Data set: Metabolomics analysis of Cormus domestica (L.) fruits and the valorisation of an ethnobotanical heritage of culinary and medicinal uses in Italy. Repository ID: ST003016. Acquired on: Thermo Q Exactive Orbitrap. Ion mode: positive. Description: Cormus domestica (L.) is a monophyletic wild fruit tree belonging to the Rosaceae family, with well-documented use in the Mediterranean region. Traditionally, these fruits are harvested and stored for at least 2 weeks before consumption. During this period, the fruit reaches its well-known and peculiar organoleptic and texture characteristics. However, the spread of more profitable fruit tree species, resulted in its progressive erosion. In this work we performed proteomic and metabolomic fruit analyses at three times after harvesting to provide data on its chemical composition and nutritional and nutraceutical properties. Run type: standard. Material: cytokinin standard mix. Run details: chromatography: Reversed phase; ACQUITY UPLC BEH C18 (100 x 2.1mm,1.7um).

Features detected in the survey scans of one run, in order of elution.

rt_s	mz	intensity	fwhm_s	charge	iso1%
668	165.9878	3.2e5	19	-	-
668	312.3259	4.1e5	2	-	-
668	221.9378	2.9e5	2	-	-
669	297.0492	3.6e5	33	-	-
669	397.3288	4.8e5	2	-	-
669	353.3024	4.2e5	1	-	-
669	138.9892	3.0e5	23	-	-
669	519.3650	5.7e5	3	-	-
669	551.3912	4.3e5	2	-	-
669	493.3863	3.7e5	3	-	-
669	427.2810	3.0e5	4	-	-
669	141.0909	3.0e5	4	-	-
669	168.9192	2.9e5	3	-	-
670	442.8463	2.7e5	2	-	-
670	289.1773	2.9e5	7	-	-
670	141.9584	1.1e6	5	-	-
670	537.3760	8.0e5	2	-	-
670	207.0989	4.8e5	117	-	-
670	203.0604	3.0e5	3	-	-
671	405.2431	5.3e5	6	-	-
671	168.9473	2.7e5	10	-	-
671	140.0680	6.3e5	57	-	-
671	338.3415	2.8e5	2	-	-
671	362.2403	2.8e5	7	-	-
671	218.9196	2.8e5	8	-	-
671	517.3704	2.8e5	9	-	-
671	216.9994	2.7e5	2	-	-
671	539.3913	6.9e5	2	-	-
671	383.3992	6.6e5	2	-	-
671	331.2167	3.3e5	5	-	-
671	199.0575	2.9e5	5	-	-
672	333.0484	3.3e5	8	-	-
672	563.3913	8.1e5	2	-	-
672	153.0520	2.9e5	10	-	-
673	393.3321	3.7e5	1	-	-
673	187.0938	2.9e5	7	-	-
673	165.0882	2.9e5	19	-	-
673	94.0650	2.8e5	5	-	-
673	74.0973	2.9e5	9	-	-
673	141.9584	1.2e6	3	-	-
673	104.0704	2.9e5	3	-	-
673	908.7733	2.8e5	6	-	-
674	565.4072	8.7e5	2	1	37
674	289.9253	3.0e5	5	-	-
674	372.8816	3.0e5	6	-	-
674	696.6494	2.8e5	1	-	-
674	109.1011	3.0e5	12	-	-
674	143.0314	2.9e5	3	-	-
674	283.1514	2.8e5	10	-	-
674	149.0183	6.5e5	10	-	-
674	117.1466	2.7e5	7	-	-
675	350.3415	1.7e6	2	1	25
675	509.2848	5.0e5	7	-	-
675	704.6160	4.0e5	5	-	-
675	373.3273	3.3e5	1	-	-
675	132.1017	2.7e5	15	-	-
675	312.3259	2.2e6	2	-	-
675	443.3036	1.3e6	8	-	-
675	811.6054	7.1e5	5	-	-
675	83.0102	3.1e5	11	-	-
675	334.3078	1.7e6	2	1	26
675	831.5740	6.4e5	7	1	65
675	578.6594	6.1e5	2	-	-
675	155.0009	2.9e5	6	-	-
676	457.2710	1.9e6	7	1	29
676	397.3310	9.8e5	2	-	-
676	479.3920	6.7e5	8	-	-
676	355.2520	9.4e5	2	-	-
676	369.2312	4.9e5	2	-	-
676	187.1328	2.8e5	3	-	-
676	149.0230	2.0e6	6	-	-
676	464.3731	1.7e6	9	-	-
676	553.4073	1.2e6	2	1	38
676	812.6085	4.3e5	5	-	-
676	104.0705	3.4e5	3	-	-
676	391.2132	3.2e5	1	-	-
676	283.2631	3.1e5	12	-	-
677	478.3887	2.1e6	8	-	-
677	859.6052	6.2e5	5	-	-
677	407.3129	2.7e5	2	-	-
677	492.4041	6.0e5	10	1	46
677	503.2674	3.5e5	6	-	-
677	465.3767	5.3e5	9	-	-
677	183.0262	3.0e5	6	-	-
677	141.9584	1.1e6	3	-	-
678	247.0122	3.3e5	3	-	-
678	124.9722	2.7e5	4	-	-
678	149.0181	6.3e5	9	-	-
678	421.3292	5.1e5	3	-	-
678	155.1540	3.3e5	28	-	-
678	579.4227	2.4e6	2	1	29
678	383.3992	7.0e5	2	-	-
678	298.1997	3.0e5	10	-	-
678	271.0399	2.9e5	3	-	-
679	376.2973	1.3e6	2	1	32
679	422.2939	4.8e5	2	-	-
679	257.1357	2.8e5	10	-	-
679	162.9915	8.9e5	5	-	-
679	493.3494	7.3e5	2	-	-
679	149.0063	6.9e5	6	-	-
679	88.9524	3.2e5	14	-	-
679	256.2633	3.1e5	15	-	-
679	289.9252	3.0e5	3	-	-
679	235.0850	3.0e5	9	-	-
680	315.1777	3.4e5	25	-	-
680	297.2788	6.4e5	2	-	-
680	153.0520	2.9e5	8	-	-
681	433.3304	9.1e5	7	1	31
681	409.3285	8.2e5	2	-	-
681	319.2607	6.2e5	2	-	-
681	437.3458	3.1e5	4	-	-
681	237.0738	2.9e5	7	-	-
681	133.0397	2.8e5	7	-	-
681	368.1531	3.0e5	2	-	-
681	124.9722	3.0e5	10	-	-
681	262.9160	2.8e5	11	-	-
682	905.7560	1.2e6	27	-	-
682	241.0679	4.6e5	45	-	-
682	783.5741	2.8e5	3	-	-
682	227.0887	2.8e5	2	-	-
682	168.9192	2.8e5	6	-	-
682	94.0650	2.8e5	3	-	-
682	452.8587	2.7e5	6	-	-
682	141.9583	1.2e6	2	-	-
682	142.0837	3.3e5	17	-	-
682	271.1513	3.3e5	16	-	-
683	128.9887	2.7e5	3	-	-
683	906.7594	7.7e5	24	-	-
683	388.3548	6.4e5	2	-	-
683	283.1514	4.0e5	12	-	-
684	366.3728	8.3e5	2	-	-
684	141.9584	1.2e6	5	-	-
684	167.0341	1.1e6	2	-	-
684	306.8946	3.4e5	9	-	-
684	203.0597	3.3e5	5	-	-
684	203.0426	3.1e5	22	-	-
684	267.0386	3.1e5	6	-	-
684	362.2405	3.0e5	7	-	-
684	82.9447	2.9e5	6	-	-
684	162.9915	9.7e5	3	-	-
684	172.9877	7.1e5	254	-	-
684	174.1850	3.0e5	12	-	-
684	192.9795	2.8e5	2	-	-
684	271.0398	2.8e5	5	-	-
684	247.0120	2.7e5	6	-	-
685	334.9145	3.3e5	7	-	-
685	172.0942	3.3e5	19	-	-
685	311.1827	3.0e5	17	-	-
685	352.8972	2.9e5	3	-	-
685	128.0703	2.8e5	4	-	-
685	315.8864	2.7e5	3	-	-
685	565.4070	3.0e5	1	-	-
686	117.1466	3.0e5	7	-	-
686	385.3068	5.3e5	2	-	-
686	168.9191	3.3e5	3	-	-
686	149.0182	6.6e5	12	-	-
687	162.9915	9.8e5	3	-	-
687	94.0650	2.9e5	2	-	-
687	281.1359	3.4e5	16	-	-
687	215.0522	2.9e5	23	-	-
687	125.1072	2.8e5	11	-	-
688	105.9628	3.4e5	50	-	-
688	109.1011	2.9e5	8	-	-
688	158.0866	2.9e5	5	-	-
688	141.0909	2.9e5	15	-	-
689	228.9555	2.7e5	15	-	-
689	517.3475	9.8e5	2	-	-
689	839.6364	5.2e5	3	-	-
689	421.3285	4.1e5	4	-	-
689	465.3337	2.4e6	2	1	33
689	444.4043	1.8e6	2	1	33
689	472.4356	1.7e6	2	1	29
689	875.7303	8.2e5	1	1	57
689	511.3301	6.6e5	2	-	-
689	486.4515	5.2e5	2	-	-
689	819.6672	4.0e5	1	-	-
689	139.1116	3.0e5	2	-	-
689	143.0314	2.8e5	6	-	-
690	488.4306	4.3e5	2	-	-
690	153.0520	3.0e5	7	-	-
690	388.3419	2.7e5	4	-	-
690	352.3571	2.7e6	2	1	24
690	374.3390	2.3e6	2	1	27
690	141.9584	1.2e6	5	-	-
690	411.4306	7.1e5	2	-	-
690	116.9901	5.2e5	16	-	-
690	149.9718	3.3e5	20	-	-
690	541.1204	1.9e6	2	1	42
690	125.0959	3.7e5	11	-	-
690	297.2401	3.3e5	41	-	-
690	167.0675	2.9e5	18	-	-
690	196.0137	2.9e5	7	-	-
691	440.8688	3.4e5	14	-	-
691	104.0704	3.3e5	10	-	-
691	139.0728	2.8e5	3	-	-
691	149.0230	1.8e6	7	-	-
691	162.9915	1.1e6	4	-	-
691	425.3620	5.6e5	5	-	-
691	306.8944	3.2e5	14	-	-
691	133.0397	3.2e5	9	-	-
